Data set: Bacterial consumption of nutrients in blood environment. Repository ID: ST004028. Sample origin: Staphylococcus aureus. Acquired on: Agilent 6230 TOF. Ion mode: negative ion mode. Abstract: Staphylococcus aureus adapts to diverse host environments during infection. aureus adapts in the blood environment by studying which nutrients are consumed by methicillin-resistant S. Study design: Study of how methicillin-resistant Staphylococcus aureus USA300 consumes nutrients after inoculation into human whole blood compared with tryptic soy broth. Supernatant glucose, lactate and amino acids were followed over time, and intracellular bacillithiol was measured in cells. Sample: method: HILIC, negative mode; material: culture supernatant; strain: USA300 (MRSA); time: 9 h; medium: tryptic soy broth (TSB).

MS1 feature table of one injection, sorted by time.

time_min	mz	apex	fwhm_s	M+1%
4.31	302.085	1.9e4	24	-
4.31	164.070	1.8e4	30	-
4.31	140.985	1.8e4	114	-
4.31	94.924	1.8e4	65	-
4.31	407.170	1.7e4	7	-
4.31	466.141	1.6e4	13	-
4.31	486.246	1.5e4	9	-
4.31	497.298	1.4e4	68	-
4.31	409.186	1.3e4	24	-
4.31	547.227	1.2e4	39	-
4.31	220.070	1.2e4	54	-
4.31	291.102	1.0e4	12	-
4.31	459.224	9.9e3	9	-
4.31	711.331	9.8e3	29	-
4.31	285.084	9.5e3	13	-
4.31	194.928	9.2e3	12	-
4.31	121.943	8.9e3	16	-
4.31	530.238	8.5e3	10	-
4.31	182.037	8.4e3	19	-
4.31	103.001	8.1e3	66	-
4.31	585.240	7.8e3	22	-
4.31	548.275	7.8e3	5	-
4.31	532.240	7.7e3	8	-
4.31	564.312	6.7e3	23	-
4.31	286.947	6.6e3	19	-
4.31	452.245	6.1e3	9	-
4.32	200.047	3.8e4	23	17
4.32	574.329	2.9e4	45	-
4.32	296.107	2.7e4	43	-
4.32	365.190	2.6e4	9	-
4.32	146.964	1.6e4	36	-
4.32	300.174	1.5e4	10	-
4.32	421.200	1.5e4	6	-
4.32	197.962	1.0e4	34	-
4.32	128.034	8.5e3	117	-
4.32	519.222	8.3e3	18	-
4.32	468.221	8.3e3	8	-
4.32	172.941	7.1e3	38	-
4.32	503.254	7.0e3	25	-
4.32	268.901	6.0e3	17	-
4.32	611.293	5.4e3	20	-
4.34	178.026	3.4e4	10	-
4.34	437.230	3.3e4	51	-
4.34	301.125	1.8e4	8	-
4.34	513.242	1.8e4	29	-
4.34	170.943	1.5e4	57	-
4.34	555.238	1.4e4	34	-
4.34	476.263	1.4e4	36	-
4.34	318.115	1.4e4	23	-
4.34	539.353	1.1e4	44	-
4.34	166.061	1.1e4	32	-
4.34	460.173	8.3e3	8	-
4.34	439.175	7.9e3	12	-
4.34	470.214	7.4e3	5	-
4.34	232.057	7.4e3	32	-
4.34	533.237	6.7e3	12	-
4.34	181.018	6.0e3	13	-
4.34	566.283	5.9e3	9	-
4.34	549.252	5.8e3	15	-
4.36	192.031	3.3e4	13	-
4.36	538.357	3.2e4	38	-
4.36	142.049	2.8e4	10	-
4.36	256.044	2.2e4	9	-
4.36	180.063	1.6e4	25	-
4.36	371.149	1.3e4	40	-
4.36	480.260	1.3e4	36	-
4.36	308.101	1.2e4	27	-
4.36	239.089	1.1e4	8	-
4.36	104.953	9.2e3	91	-
4.36	299.092	9.2e3	42	-
4.36	438.215	8.8e3	23	-
4.36	542.300	8.1e3	12	-
4.36	557.272	8.1e3	15	-
4.36	238.930	8.0e3	53	-
4.36	333.144	7.0e3	12	-
4.36	272.077	6.9e3	9	-
4.36	399.255	6.6e3	9	-
4.37	208.970	3.8e4	43	-
4.37	116.927	3.0e4	69	-
4.37	271.084	2.3e4	37	-
4.37	373.213	2.0e4	55	-
4.37	331.169	1.6e4	7	-
4.37	180.023	1.2e4	11	-
4.37	310.106	8.5e3	16	-
4.37	589.317	8.2e3	32	-
4.37	625.301	7.6e3	36	-
4.37	588.326	7.4e3	11	-
4.37	543.244	7.1e3	25	-
4.37	677.543	6.5e3	37	-
4.37	117.018	6.3e3	10	-
4.37	522.186	6.2e3	16	-
4.37	600.278	5.4e3	10	-
4.39	230.010	4.4e4	29	19
4.39	428.190	2.5e4	40	-
4.39	531.242	2.4e4	15	35
4.39	306.023	2.2e4	11	-
4.39	490.272	2.1e4	36	-
4.39	319.117	2.1e4	11	-
4.39	511.234	1.9e4	34	-
4.39	180.972	1.8e4	66	-
